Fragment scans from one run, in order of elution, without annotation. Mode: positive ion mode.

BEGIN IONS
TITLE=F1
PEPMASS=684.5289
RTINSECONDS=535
181.082 1
195.096 1
209.116 1
211.095 1
223.093 1
311.149 1
415.332 1
430.339 13
431.334 6
432.331 2
476.346 4
477.346 2
640.533 1
684.529 100
END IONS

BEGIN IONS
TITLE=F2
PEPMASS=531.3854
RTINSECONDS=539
123.040 3
137.055 5
181.085 5
197.084 4
209.078 3
223.091 4
267.116 3
283.266 3
473.400 3
529.372 6
529.433 3
531.387 100
END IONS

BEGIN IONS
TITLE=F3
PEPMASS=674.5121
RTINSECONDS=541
137.058 27
181.086 35
195.101 23
209.076 18
211.096 22
240.137 19
258.141 29
318.204 54
384.163 31
420.326 37
448.316 37
466.328 32
471.196 100
674.503 24
END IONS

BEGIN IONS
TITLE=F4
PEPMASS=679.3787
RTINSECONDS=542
263.015 3
306.190 2
318.205 10
319.209 3
350.176 3
352.191 4
384.165 19
385.166 4
426.176 2
471.196 23
472.199 6
473.198 3
677.478 2
679.379 100
END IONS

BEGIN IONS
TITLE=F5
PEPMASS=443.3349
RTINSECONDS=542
121.063 5
123.042 15
179.070 4
181.083 6
193.081 3
255.123 4
269.138 4
441.323 6
443.334 100
END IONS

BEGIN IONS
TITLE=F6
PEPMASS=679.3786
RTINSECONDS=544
263.012 3
306.186 4
318.205 11
319.208 3
350.179 3
352.192 5
384.164 21
385.167 4
426.176 3
471.196 29
472.199 6
473.195 3
677.482 3
679.379 100
END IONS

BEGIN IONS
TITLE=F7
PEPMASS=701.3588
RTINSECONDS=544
123.041 22
137.059 13
181.081 9
193.086 9
197.077 11
209.079 14
267.126 9
340.186 77
341.190 14
371.168 10
374.171 8
406.143 31
407.147 12
701.357 100
END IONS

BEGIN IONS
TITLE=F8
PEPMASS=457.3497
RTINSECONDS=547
123.041 9
137.057 5
179.064 6
183.064 5
193.077 7
209.080 6
237.106 8
283.123 4
291.076 7
347.141 8
403.200 8
455.230 5
455.325 6
457.347 100
END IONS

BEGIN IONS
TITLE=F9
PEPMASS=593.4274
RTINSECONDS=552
123.039 8
177.088 6
193.084 6
221.114 8
237.110 14
251.128 8
293.174 6
323.145 8
341.156 8
445.368 7
590.431 37
591.385 13
591.425 13
593.426 100
END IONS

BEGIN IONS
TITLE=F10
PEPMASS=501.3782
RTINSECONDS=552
111.082 3
121.062 5
123.043 3
123.083 3
137.061 8
181.085 5
195.095 4
197.076 6
223.093 3
253.108 3
453.367 3
499.251 4
499.358 8
501.375 100
END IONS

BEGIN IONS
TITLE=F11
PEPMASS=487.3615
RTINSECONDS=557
123.040 2
127.075 2
188.070 4
209.122 2
221.112 2
295.153 2
301.126 2
485.377 9
487.361 100
END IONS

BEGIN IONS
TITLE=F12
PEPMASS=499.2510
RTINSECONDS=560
123.041 78
137.058 33
144.080 40
179.108 28
195.099 64
197.081 42
197.115 32
223.094 48
235.092 28
237.109 100
251.122 38
283.114 39
295.154 45
325.166 33
END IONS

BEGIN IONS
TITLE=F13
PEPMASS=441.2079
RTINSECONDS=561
109.104 38
123.041 100
137.057 61
163.074 54
179.105 31
197.072 32
237.109 42
253.107 37
255.124 30
295.153 40
438.464 39
439.179 33
439.233 45
441.210 41
END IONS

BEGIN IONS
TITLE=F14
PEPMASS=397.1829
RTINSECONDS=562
121.099 40
123.041 43
123.079 58
123.120 38
135.116 42
197.080 35
209.077 100
223.094 35
253.142 51
263.154 33
395.172 49
395.204 33
END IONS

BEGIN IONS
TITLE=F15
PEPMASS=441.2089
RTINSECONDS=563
123.039 100
125.099 25
137.061 33
153.094 25
165.053 30
183.063 31
193.082 27
237.112 26
251.125 29
253.108 30
253.138 32
309.130 25
438.462 24
439.470 24
END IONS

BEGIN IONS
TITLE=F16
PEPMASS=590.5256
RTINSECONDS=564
123.041 15
266.248 84
267.251 14
280.264 29
337.325 15
354.350 19
364.333 100
365.317 40
366.332 13
382.344 55
383.346 31
562.533 75
563.537 35
590.525 20
END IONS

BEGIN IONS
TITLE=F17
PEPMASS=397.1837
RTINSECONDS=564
97.065 66
123.040 94
137.055 47
181.081 47
193.082 82
195.098 57
209.076 100
223.095 82
239.090 52
267.120 51
307.154 52
323.143 48
395.169 63
397.181 84
END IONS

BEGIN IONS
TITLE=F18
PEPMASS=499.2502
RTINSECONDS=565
123.042 82
137.058 78
179.068 56
181.083 100
197.077 54
209.079 56
211.093 38
221.116 41
223.095 58
237.107 37
309.166 45
311.146 43
497.270 47
499.253 44
END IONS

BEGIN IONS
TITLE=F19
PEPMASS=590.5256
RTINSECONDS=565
123.042 50
197.082 22
209.078 22
237.107 38
266.251 71
364.331 100
365.314 34
365.337 34
382.342 62
529.422 26
562.532 47
563.539 21
587.424 28
587.466 24
END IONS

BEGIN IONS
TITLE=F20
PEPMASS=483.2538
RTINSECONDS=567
121.065 66
123.041 81
164.078 53
179.065 87
181.081 64
193.079 77
209.080 100
211.093 58
235.095 78
235.131 76
237.109 96
267.124 53
279.121 60
293.138 62
END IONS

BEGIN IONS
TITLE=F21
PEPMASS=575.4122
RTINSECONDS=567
86.060 4
123.040 10
181.084 2
211.096 4
255.127 3
280.264 5
297.292 6
309.291 5
310.236 4
311.241 2
329.153 2
365.278 2
573.454 10
575.414 100
END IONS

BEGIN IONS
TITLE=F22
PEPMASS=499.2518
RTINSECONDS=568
123.040 100
138.067 28
177.090 24
181.083 83
183.062 39
193.083 24
195.067 21
197.080 31
209.082 22
223.095 24
237.110 43
239.130 30
253.104 21
309.168 34
END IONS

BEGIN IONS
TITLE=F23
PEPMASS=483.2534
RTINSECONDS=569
121.059 29
123.042 69
137.058 28
163.070 28
193.085 57
223.090 47
235.133 48
237.111 100
267.083 28
267.124 48
279.136 30
295.148 34
311.143 40
481.273 33
END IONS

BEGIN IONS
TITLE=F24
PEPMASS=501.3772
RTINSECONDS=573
123.043 4
123.078 4
137.057 7
159.090 3
181.085 5
188.071 9
195.098 4
237.109 3
253.105 3
255.121 4
267.118 3
283.115 3
499.268 3
501.377 100
END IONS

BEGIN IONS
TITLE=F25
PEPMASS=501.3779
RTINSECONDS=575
121.062 3
123.041 6
137.059 3
181.083 3
209.077 3
209.113 3
237.110 5
255.122 3
280.262 4
295.156 5
310.131 3
351.193 3
369.192 4
501.378 100
END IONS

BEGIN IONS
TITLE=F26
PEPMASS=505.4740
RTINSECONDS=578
121.101 3
135.119 2
191.179 2
209.080 2
209.189 3
279.279 3
280.264 100
281.268 27
297.291 82
298.295 20
502.380 7
503.302 2
503.372 4
505.477 11
END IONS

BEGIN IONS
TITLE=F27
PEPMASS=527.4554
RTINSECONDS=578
109.102 1
123.041 2
137.057 1
149.061 1
165.091 1
181.086 1
197.081 1
209.077 2
221.112 1
223.096 1
253.106 1
267.124 1
525.292 1
527.456 100
END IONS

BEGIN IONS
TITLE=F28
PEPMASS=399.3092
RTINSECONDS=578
109.062 3
123.040 4
137.057 4
153.095 3
161.096 4
183.065 3
193.084 3
195.104 5
197.079 4
209.079 13
267.124 3
397.188 3
397.218 3
399.309 100
END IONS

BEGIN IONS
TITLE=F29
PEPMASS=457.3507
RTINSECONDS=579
123.041 12
137.059 5
181.086 6
195.098 4
197.079 4
209.079 5
213.109 3
237.109 4
251.120 3
255.120 3
265.136 3
455.233 4
455.338 4
457.351 100
END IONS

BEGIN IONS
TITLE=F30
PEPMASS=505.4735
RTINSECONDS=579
121.100 1
135.116 1
191.180 1
209.189 2
238.216 1
279.280 2
280.264 100
281.267 19
282.271 2
297.291 74
298.294 16
299.296 1
505.474 9
END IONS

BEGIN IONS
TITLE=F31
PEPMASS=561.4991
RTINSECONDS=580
84.081 13
128.106 19
280.264 65
297.290 63
298.296 24
309.290 100
310.293 26
335.304 9
353.315 29
354.318 15
355.293 10
505.473 33
506.479 16
559.433 14
END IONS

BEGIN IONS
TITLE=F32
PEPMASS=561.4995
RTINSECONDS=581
84.081 18
128.108 15
266.247 6
280.264 55
281.268 10
297.290 51
298.296 10
309.291 100
310.295 20
335.306 10
353.317 19
354.320 5
505.476 14
506.474 9
END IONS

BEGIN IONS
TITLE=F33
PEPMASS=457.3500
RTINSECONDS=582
121.060 3
123.042 8
139.039 3
181.083 4
183.061 2
197.078 3
207.100 2
223.088 2
255.120 3
267.124 4
311.148 3
455.224 3
455.332 4
457.351 100
END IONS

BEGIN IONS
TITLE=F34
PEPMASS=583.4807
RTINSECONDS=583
121.064 3
123.040 4
197.077 4
209.078 8
211.093 3
249.109 3
251.087 3
253.141 5
283.116 4
527.456 97
528.460 26
529.462 9
581.366 5
583.480 100
END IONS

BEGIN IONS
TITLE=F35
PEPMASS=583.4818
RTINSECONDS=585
123.040 17
137.057 7
181.085 9
193.080 6
195.098 7
209.076 7
237.112 6
267.119 8
311.151 7
322.235 8
323.151 9
527.457 49
528.458 17
583.482 100
END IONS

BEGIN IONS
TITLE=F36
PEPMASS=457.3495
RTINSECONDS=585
123.041 9
137.057 5
183.062 3
197.080 3
209.079 3
211.097 3
223.087 3
235.054 8
237.112 5
255.121 3
291.115 8
347.177 11
455.333 4
457.349 100
END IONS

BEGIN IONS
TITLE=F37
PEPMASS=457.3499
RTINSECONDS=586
123.041 12
137.058 6
139.076 3
165.055 3
183.064 7
195.099 3
223.090 3
235.054 5
253.144 3
269.133 3
291.114 15
292.115 3
347.176 13
457.351 100
END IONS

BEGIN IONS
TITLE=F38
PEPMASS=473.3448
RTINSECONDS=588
123.077 4
191.068 5
195.097 3
197.082 4
209.077 7
221.111 3
222.116 3
237.114 3
341.154 3
471.198 3
471.292 4
471.338 3
471.393 2
473.345 100
END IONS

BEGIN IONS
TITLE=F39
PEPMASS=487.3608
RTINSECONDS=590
121.065 1
123.040 3
137.055 2
165.053 1
181.087 4
209.076 2
210.087 2
265.109 2
305.151 2
431.360 2
484.367 2
485.301 2
485.398 4
487.361 100
END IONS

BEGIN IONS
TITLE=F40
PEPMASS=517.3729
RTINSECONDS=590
123.041 7
179.064 3
181.084 4
193.122 3
195.098 2
197.077 3
219.102 2
237.111 4
293.103 2
294.278 3
347.182 3
515.354 7
515.442 16
517.371 100
END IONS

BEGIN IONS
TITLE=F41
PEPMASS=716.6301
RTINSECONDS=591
212.164 45
266.249 67
283.239 53
337.323 100
338.325 23
490.438 73
491.434 36
508.448 74
509.449 22
544.519 53
545.522 23
562.533 47
563.536 13
716.633 49
END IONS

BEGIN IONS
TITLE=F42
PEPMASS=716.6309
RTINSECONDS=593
212.165 70
266.249 39
283.239 81
284.242 15
337.322 65
338.327 12
490.437 100
491.436 41
508.448 92
509.453 31
510.452 9
544.520 13
562.527 10
716.632 45
END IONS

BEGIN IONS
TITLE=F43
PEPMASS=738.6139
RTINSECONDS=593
123.042 1
195.100 1
207.098 1
211.094 2
221.117 1
223.093 1
253.103 1
267.123 2
279.155 1
381.193 1
397.183 1
399.200 1
736.487 1
738.615 100
END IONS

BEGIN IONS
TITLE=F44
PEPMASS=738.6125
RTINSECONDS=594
123.042 7
151.075 2
195.102 3
209.077 3
235.132 3
237.104 4
253.104 2
267.120 3
357.158 3
369.189 2
379.181 2
381.191 3
425.215 2
738.613 100
END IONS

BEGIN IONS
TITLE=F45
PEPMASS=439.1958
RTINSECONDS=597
123.042 100
137.056 41
163.073 43
179.068 70
181.084 50
193.083 40
197.080 49
237.106 45
251.120 40
253.108 34
309.165 36
351.177 32
437.213 54
437.241 53
END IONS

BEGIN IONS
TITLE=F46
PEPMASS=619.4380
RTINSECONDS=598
123.041 5
137.056 4
329.150 2
415.970 2
455.990 3
475.999 7
477.990 5
540.004 15
541.005 2
558.009 6
616.511 3
617.414 3
617.503 5
619.439 100
END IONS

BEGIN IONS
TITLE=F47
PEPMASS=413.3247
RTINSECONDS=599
123.042 10
123.082 3
163.072 5
181.087 5
191.069 4
195.102 3
197.080 3
209.078 8
223.090 5
237.107 5
255.120 4
283.118 4
411.194 5
413.323 100
END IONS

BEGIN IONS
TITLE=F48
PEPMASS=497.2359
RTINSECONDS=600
123.041 100
137.056 28
164.082 18
179.067 18
181.083 50
195.101 21
209.080 19
223.095 24
235.125 20
255.120 19
267.119 30
277.139 18
494.565 43
495.293 20
END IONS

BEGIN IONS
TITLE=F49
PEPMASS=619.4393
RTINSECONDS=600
123.043 4
193.084 3
209.076 4
366.239 13
367.224 10
368.229 3
412.246 42
413.249 13
477.992 7
540.006 16
558.021 3
617.431 5
617.470 5
619.439 100
END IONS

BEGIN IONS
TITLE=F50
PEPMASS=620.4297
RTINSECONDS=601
123.042 1
366.242 4
367.225 5
368.229 1
412.246 14
413.250 3
476.001 1
477.989 1
540.004 2
558.018 1
617.474 1
620.429 100
END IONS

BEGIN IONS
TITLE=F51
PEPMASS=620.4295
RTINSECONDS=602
123.042 3
137.059 2
181.081 2
193.084 2
209.079 2
366.239 5
367.222 5
412.247 17
413.250 5
475.991 2
477.987 3
540.006 6
558.021 2
620.431 100
END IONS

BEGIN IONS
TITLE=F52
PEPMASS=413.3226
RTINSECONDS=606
123.042 5
137.097 3
181.085 4
193.083 4
195.100 5
207.106 4
209.080 11
221.104 4
223.093 9
253.109 3
267.122 4
411.196 4
411.227 4
413.324 100
END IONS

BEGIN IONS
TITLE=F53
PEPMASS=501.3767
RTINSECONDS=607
123.041 7
137.058 5
149.056 2
181.085 5
193.082 4
195.100 3
196.101 2
197.079 6
211.094 4
221.119 2
253.141 3
295.148 3
499.364 3
501.376 100
END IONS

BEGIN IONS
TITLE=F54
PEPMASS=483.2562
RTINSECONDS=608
123.041 95
137.057 63
165.051 41
179.071 61
181.083 56
193.082 76
195.101 64
209.078 51
235.132 63
237.107 64
253.140 57
309.162 45
481.246 100
483.255 49
END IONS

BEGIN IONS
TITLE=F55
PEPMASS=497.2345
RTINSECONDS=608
123.041 100
137.055 68
181.083 52
191.109 29
193.083 40
195.101 41
197.077 51
209.080 38
211.091 41
237.110 67
267.124 35
295.152 42
307.150 34
495.256 38
END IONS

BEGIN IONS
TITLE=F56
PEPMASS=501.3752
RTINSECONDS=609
121.063 2
123.040 5
137.058 2
179.069 2
181.086 4
195.097 3
197.077 4
209.078 4
291.123 2
295.150 3
498.387 3
499.261 2
499.390 3
501.376 100
END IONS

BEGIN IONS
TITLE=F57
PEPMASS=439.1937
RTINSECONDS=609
86.060 73
104.071 41
123.042 83
137.056 46
179.068 71
181.084 75
193.083 55
209.079 97
235.130 50
237.109 100
251.121 57
253.105 78
267.123 54
437.226 64
END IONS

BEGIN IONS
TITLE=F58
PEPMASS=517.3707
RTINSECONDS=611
123.041 11
137.057 2
165.055 3
181.084 3
193.086 4
195.097 3
197.077 4
237.111 4
238.122 3
255.118 3
279.124 2
515.354 5
515.446 20
517.370 100
END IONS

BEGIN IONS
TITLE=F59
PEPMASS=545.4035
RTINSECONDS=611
123.043 5
181.084 4
195.101 2
197.075 2
207.063 2
209.078 5
211.094 3
237.110 3
269.134 2
283.113 3
285.131 2
543.402 3
543.433 3
545.402 100
END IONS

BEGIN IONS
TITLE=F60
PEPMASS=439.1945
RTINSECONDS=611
123.041 100
137.057 35
179.067 32
193.084 33
195.098 25
197.078 21
209.078 40
221.113 26
235.132 31
237.107 24
251.086 26
267.121 22
311.142 29
437.229 30
END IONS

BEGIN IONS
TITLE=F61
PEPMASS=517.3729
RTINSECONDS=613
123.041 5
137.057 7
165.050 2
181.083 4
193.081 2
197.080 3
209.076 2
237.113 3
253.140 2
255.115 2
515.317 3
515.362 5
515.442 13
517.372 100
END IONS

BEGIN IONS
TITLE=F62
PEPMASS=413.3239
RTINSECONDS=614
121.101 3
123.041 4
137.057 3
138.066 4
181.086 4
193.082 3
209.078 6
223.090 5
267.120 3
353.154 3
411.164 3
411.203 4
411.304 3
413.323 100
END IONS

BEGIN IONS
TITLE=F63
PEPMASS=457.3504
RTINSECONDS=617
121.063 3
123.039 7
137.054 6
164.082 2
181.082 3
193.079 2
197.076 5
209.080 7
237.107 5
255.118 2
267.116 3
295.145 2
455.223 3
457.350 100
END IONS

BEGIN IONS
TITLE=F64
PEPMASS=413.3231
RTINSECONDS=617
95.087 3
121.059 3
123.039 4
123.116 3
137.094 3
197.078 4
209.078 9
223.096 9
265.099 3
281.137 3
295.116 3
411.238 3
411.315 3
413.323 100
END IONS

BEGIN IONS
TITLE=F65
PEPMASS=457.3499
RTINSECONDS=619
121.061 3
123.040 8
137.057 4
179.066 2
181.083 5
193.083 3
195.100 3
197.079 3
209.077 5
237.108 4
251.124 3
267.122 3
329.160 2
457.350 100
END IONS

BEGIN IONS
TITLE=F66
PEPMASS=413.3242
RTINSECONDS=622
123.042 10
137.057 4
163.070 3
184.889 2
195.099 5
197.078 3
209.079 6
223.094 6
251.084 2
255.120 4
267.122 3
283.115 4
353.192 3
413.324 100
END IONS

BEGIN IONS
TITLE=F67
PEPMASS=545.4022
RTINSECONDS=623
123.040 3
151.072 2
179.103 2
181.082 2
195.099 2
197.077 3
209.080 5
221.120 2
237.108 2
283.116 2
459.421 2
543.400 4
543.470 2
545.403 100
END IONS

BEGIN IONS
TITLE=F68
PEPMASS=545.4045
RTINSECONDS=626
123.042 5
137.053 2
177.088 2
179.068 2
195.103 3
197.077 3
237.107 4
268.126 2
287.095 2
295.116 2
543.246 2
543.326 3
543.422 4
545.404 100
END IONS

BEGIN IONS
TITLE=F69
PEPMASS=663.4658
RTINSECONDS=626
123.042 7
124.048 3
137.057 6
153.054 3
195.100 3
211.093 4
237.113 4
277.143 2
295.149 3
351.142 2
660.534 3
661.349 3
661.457 5
663.467 100
END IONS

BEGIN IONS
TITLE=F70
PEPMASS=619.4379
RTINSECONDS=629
123.040 3
137.058 2
181.082 3
193.085 2
195.099 2
197.079 3
323.142 2
329.155 3
540.004 4
558.018 2
616.535 3
617.443 3
617.540 2
619.439 100
END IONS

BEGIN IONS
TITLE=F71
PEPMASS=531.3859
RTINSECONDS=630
123.042 4
137.058 2
181.083 1
195.101 1
197.077 1
211.092 1
237.109 1
239.090 1
267.124 1
528.453 1
529.257 1
529.374 2
529.459 26
531.387 100
END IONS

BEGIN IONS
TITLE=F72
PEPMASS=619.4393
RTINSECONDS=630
123.040 3
137.057 2
181.079 2
193.082 2
197.079 2
223.094 2
295.151 2
311.149 2
455.988 2
540.002 5
558.017 2
617.421 4
617.471 3
619.439 100
END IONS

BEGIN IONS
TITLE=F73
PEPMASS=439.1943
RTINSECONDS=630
121.061 49
123.043 79
137.057 46
177.089 57
179.067 53
179.102 65
181.082 96
193.082 64
209.079 100
237.110 37
253.105 39
267.118 44
381.184 40
437.227 62
END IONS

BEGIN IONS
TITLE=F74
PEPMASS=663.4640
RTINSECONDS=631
123.041 5
137.055 5
195.098 3
197.080 4
237.110 4
263.126 2
293.172 2
323.146 3
351.173 2
495.271 3
661.342 3
661.406 3
661.498 5
663.465 100
END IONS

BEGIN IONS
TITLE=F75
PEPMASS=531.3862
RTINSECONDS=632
123.042 1
137.057 2
181.083 1
195.098 1
197.078 1
209.081 2
267.124 1
317.184 1
528.448 1
529.251 1
529.286 1
529.368 2
529.459 26
531.386 100
END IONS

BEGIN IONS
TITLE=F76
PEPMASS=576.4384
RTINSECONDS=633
575.412 16
576.438 100
END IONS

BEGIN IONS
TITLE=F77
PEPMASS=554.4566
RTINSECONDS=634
93.067 2
121.064 100
121.101 3
122.068 8
123.041 2
135.115 2
138.091 12
164.071 2
181.083 2
188.071 2
191.179 2
346.274 40
347.279 11
554.456 70
END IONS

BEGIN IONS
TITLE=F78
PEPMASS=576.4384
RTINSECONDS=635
575.413 13
576.439 100
END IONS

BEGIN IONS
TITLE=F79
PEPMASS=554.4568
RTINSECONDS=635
109.101 3
121.064 100
121.101 4
122.067 7
123.042 3
135.116 2
138.091 13
164.072 5
181.081 2
191.180 3
209.079 3
346.274 37
347.279 10
554.458 55
END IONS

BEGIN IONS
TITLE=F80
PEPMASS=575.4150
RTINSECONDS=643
123.042 3
132.988 1
137.057 2
179.102 1
181.082 2
195.100 1
197.082 2
237.112 1
255.121 1
293.131 2
573.318 1
573.405 3
573.480 2
575.413 100
END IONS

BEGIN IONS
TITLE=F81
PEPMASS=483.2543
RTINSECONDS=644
123.041 77
137.055 42
179.067 60
181.082 98
193.085 39
195.095 31
209.077 46
223.095 49
235.130 51
237.111 100
295.152 34
422.218 30
481.246 53
483.256 36
END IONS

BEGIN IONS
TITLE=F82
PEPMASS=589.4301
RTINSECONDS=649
123.041 8
179.071 2
181.085 3
193.084 3
197.078 5
239.091 2
253.108 2
255.119 3
333.202 2
586.484 2
587.330 2
587.390 3
587.500 6
589.429 100
END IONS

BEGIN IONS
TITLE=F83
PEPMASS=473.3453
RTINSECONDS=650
121.063 2
123.041 3
125.022 2
181.086 2
183.069 1
193.083 2
197.080 3
209.075 3
277.143 1
305.146 1
341.158 2
471.247 2
471.325 3
473.346 100
END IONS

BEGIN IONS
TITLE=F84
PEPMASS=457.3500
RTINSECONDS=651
123.042 7
137.057 7
179.068 2
179.105 2
193.084 2
197.079 2
209.078 4
235.133 2
253.106 2
455.212 2
455.262 2
455.298 2
455.333 2
457.352 100
END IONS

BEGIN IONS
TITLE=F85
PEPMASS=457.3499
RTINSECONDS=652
123.042 4
137.057 4
164.082 2
179.105 2
181.084 2
183.062 3
209.074 2
237.107 2
255.118 2
267.119 3
324.148 2
325.160 2
455.224 3
457.350 100
END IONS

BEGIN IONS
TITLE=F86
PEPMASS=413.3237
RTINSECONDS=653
123.042 8
137.057 2
181.086 4
197.079 2
209.080 5
223.096 4
255.116 2
295.118 2
337.160 3
411.195 3
411.268 3
413.324 100
END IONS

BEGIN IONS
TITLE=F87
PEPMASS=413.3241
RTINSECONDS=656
123.040 10
163.072 3
179.103 4
181.084 3
207.101 3
209.078 7
223.094 5
237.110 3
239.089 3
251.124 3
255.127 3
295.156 3
411.207 6
413.324 100
END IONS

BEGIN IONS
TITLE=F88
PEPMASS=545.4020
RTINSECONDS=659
123.041 5
153.052 2
197.078 4
207.097 2
209.078 4
211.098 3
237.109 2
239.088 2
263.132 2
295.150 2
543.330 2
543.401 2
543.438 4
545.404 100
END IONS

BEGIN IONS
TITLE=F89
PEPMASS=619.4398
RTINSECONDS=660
123.040 4
193.084 2
195.100 1
209.078 1
223.096 1
253.101 1
305.205 1
309.173 1
540.010 3
616.504 1
617.358 1
617.434 3
617.548 2
619.440 100
END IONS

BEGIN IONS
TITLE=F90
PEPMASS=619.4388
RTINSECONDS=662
123.042 3
193.083 3
195.101 2
209.076 2
251.129 2
253.101 1
279.121 2
295.116 2
351.181 2
540.003 2
616.520 2
617.422 2
617.537 2
619.439 100
END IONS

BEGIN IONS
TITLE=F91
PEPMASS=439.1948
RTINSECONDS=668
121.062 41
123.040 100
137.059 34
177.088 31
181.084 40
193.082 33
209.079 81
211.094 30
223.095 33
237.109 62
251.125 46
253.141 32
311.145 34
437.216 77
END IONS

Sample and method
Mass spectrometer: maXis
This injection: method: LC-MS/MS positive mode, maXis Q-ToF; run type: standard; material: synthetic N-acyl amide mixture from C14:1 fatty acid
Data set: Synthetic mixtures of acyl amides
Keywords: acyl amides, lipid
